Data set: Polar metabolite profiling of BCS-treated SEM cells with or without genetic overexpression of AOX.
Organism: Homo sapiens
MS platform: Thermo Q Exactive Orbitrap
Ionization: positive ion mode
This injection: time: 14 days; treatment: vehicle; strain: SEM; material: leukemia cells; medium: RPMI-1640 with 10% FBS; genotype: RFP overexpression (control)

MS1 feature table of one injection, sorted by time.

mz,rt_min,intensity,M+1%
184.048,9.83,2.1e5,-
136.112,9.83,1.9e5,-
345.104,9.83,1.2e5,-
336.139,9.83,1.1e5,-
532.438,9.83,7.4e4,-
726.082,9.86,8.7e4,-
160.133,9.86,7.4e4,-
748.092,9.86,7.3e4,-
128.070,9.86,6.1e4,-
141.091,9.86,6.1e4,-
759.212,9.86,5.5e4,-
158.081,9.86,5.0e4,-
691.131,9.88,5.9e5,-
184.008,9.88,4.1e5,-
184.141,9.88,3.7e5,-
76.458,9.88,1.3e5,-
115.094,9.88,1.1e5,-
376.025,9.88,1.0e5,-
134.117,9.88,8.9e4,-
363.170,9.88,8.5e4,-
405.196,9.88,8.0e4,-
337.092,9.88,6.2e4,-
340.987,9.88,5.9e4,-
209.153,9.88,5.9e4,-
193.158,9.88,5.7e4,-
156.102,9.88,5.7e4,-
170.057,9.91,5.8e5,-
133.061,9.91,5.8e5,-
132.065,9.91,5.7e5,-
154.074,9.91,4.4e5,-
249.108,9.91,2.2e5,-
132.102,9.91,1.7e5,-
178.122,9.91,1.5e5,-
106.050,9.91,1.5e5,-
193.143,9.91,1.4e5,-
272.999,9.91,1.1e5,-
214.071,9.91,8.8e4,-
328.010,9.91,7.9e4,-
140.010,9.91,7.0e4,-
295.210,9.91,6.8e4,-
478.097,9.91,6.6e4,-
308.069,9.91,6.5e4,-
309.078,9.91,6.3e4,-
126.266,9.91,6.0e4,-
152.070,9.91,5.6e4,-
306.074,9.93,4.5e5,-
321.091,9.93,4.4e5,-
475.093,9.93,3.5e5,22
321.052,9.93,3.2e5,-
172.071,9.93,1.6e5,-
213.159,9.93,1.1e5,-
177.033,9.93,7.9e4,-
269.211,9.93,7.8e4,-
228.232,9.93,6.4e4,-
583.045,9.93,4.7e4,-
530.054,9.96,2.2e5,-
543.026,9.96,1.9e5,-
491.089,9.96,1.6e5,-
379.105,9.96,8.2e4,-
252.997,9.96,7.9e4,-
71.085,9.96,5.2e4,-
235.169,9.96,4.5e4,-
123.100,9.96,4.3e4,-
152.016,9.96,3.8e4,-
184.006,9.98,3.0e5,-
716.151,9.98,2.0e5,-
448.046,9.98,1.2e5,-
378.067,9.98,1.1e5,-
241.154,9.98,6.2e4,-
120.044,9.98,6.0e4,-
164.055,9.98,5.9e4,-
227.200,9.98,5.5e4,-
107.070,9.98,5.3e4,-
171.185,9.98,5.2e4,-
237.196,9.98,4.8e4,-
195.003,10.01,1.5e5,-
480.072,10.01,8.0e4,-
187.180,10.01,8.0e4,-
196.060,10.01,8.0e4,-
95.101,10.01,7.4e4,-
139.050,10.01,7.0e4,-
175.090,10.01,5.7e4,-
460.202,10.01,5.7e4,-
416.091,10.01,5.5e4,-
788.607,10.01,5.3e4,-
142.086,10.01,5.0e4,-
133.101,10.01,3.6e4,-
102.128,10.03,5.1e5,-
143.154,10.03,1.0e5,-
338.341,10.03,7.8e4,-
310.111,10.03,7.7e4,-
169.086,10.03,7.3e4,-
328.123,10.03,6.4e4,-
72.044,10.03,6.0e4,-
708.505,10.03,5.5e4,-
198.149,10.03,5.2e4,-
199.096,10.03,5.1e4,-
309.040,10.03,5.0e4,-
221.138,10.03,4.6e4,-
182.165,10.03,4.5e4,-
128.107,10.03,4.3e4,-
303.081,10.06,2.0e5,-
155.070,10.06,7.2e4,-
341.026,10.06,6.1e4,-
89.071,10.06,5.3e4,-
261.242,10.06,5.1e4,-
158.117,10.06,4.5e4,-
166.086,10.06,4.5e4,-
185.153,10.06,3.8e4,-
184.066,10.08,5.9e5,-
120.065,10.08,4.3e5,-
205.081,10.08,3.9e5,-
459.069,10.08,2.3e5,18
232.081,10.08,2.1e5,-
489.113,10.08,1.8e5,-
611.096,10.08,1.1e5,-
257.076,10.08,9.7e4,-
256.030,10.08,7.6e4,-
273.119,10.08,6.4e4,-
280.102,10.08,6.2e4,-
436.340,10.08,6.2e4,-
208.085,10.08,6.0e4,-
167.068,10.08,5.5e4,-
647.453,10.08,5.0e4,-
365.103,10.08,4.6e4,-
179.128,10.08,4.5e4,-
274.274,10.08,4.4e4,-
276.070,10.08,4.3e4,-
294.081,10.08,4.0e4,-
181.083,10.08,3.8e4,-
139.123,10.11,3.6e5,-
166.064,10.11,1.3e5,-
166.065,10.11,1.2e5,-
284.196,10.11,1.1e5,-
235.056,10.11,9.9e4,-
295.112,10.11,8.2e4,-
436.065,10.11,7.1e4,-
172.097,10.11,6.6e4,-
178.071,10.11,6.5e4,-
471.999,10.11,6.2e4,-
167.034,10.11,6.2e4,-
855.055,10.11,5.7e4,-
156.029,10.11,5.2e4,-
237.107,10.11,5.1e4,-
142.122,10.11,4.8e4,-
308.278,10.11,4.6e4,-
127.075,10.11,4.3e4,-
441.016,10.11,4.1e4,-
160.060,10.11,3.8e4,-
233.026,10.13,4.5e5,-
450.017,10.13,3.6e5,-
158.154,10.13,3.4e5,-
320.059,10.13,3.1e5,-
320.107,10.13,2.8e5,-
224.076,10.13,2.1e5,-
337.086,10.13,1.5e5,-
212.043,10.13,1.1e5,-
506.012,10.13,8.0e4,-
131.034,10.13,6.2e4,-
128.034,10.13,5.9e4,-
491.031,10.13,5.6e4,-
431.382,10.13,5.6e4,-
206.066,10.13,5.4e4,-
209.077,10.13,5.1e4,-
227.183,10.13,5.0e4,-
164.143,10.13,4.6e4,-
174.112,10.13,4.6e4,-
664.453,10.13,4.3e4,-
215.055,10.13,4.3e4,-
325.042,10.13,4.2e4,-
129.066,10.13,4.2e4,-
760.575,10.13,4.1e4,-
201.112,10.13,3.6e4,-
296.063,10.16,1.3e5,-
791.147,10.16,7.4e4,-
428.081,10.16,6.6e4,-
459.027,10.16,5.8e4,-
446.093,10.16,5.7e4,-
315.058,10.16,4.5e4,-
195.138,10.16,4.4e4,-
129.018,10.16,4.4e4,-
208.044,10.16,4.3e4,-
154.086,10.16,4.1e4,-
451.048,10.16,4.0e4,-
191.066,10.18,4.4e5,-
174.039,10.18,2.5e5,-
625.110,10.18,1.7e5,-
337.030,10.18,1.2e5,-
323.107,10.18,1.1e5,-
646.039,10.18,8.9e4,-
319.075,10.18,7.0e4,-
642.028,10.18,6.4e4,-
112.039,10.18,6.2e4,-
965.092,10.18,5.8e4,-
193.133,10.18,4.4e4,-
229.143,10.18,3.7e4,-
293.097,10.21,5.8e5,10
340.026,10.21,5.4e5,-
144.065,10.21,3.4e5,-
405.007,10.21,2.5e5,-
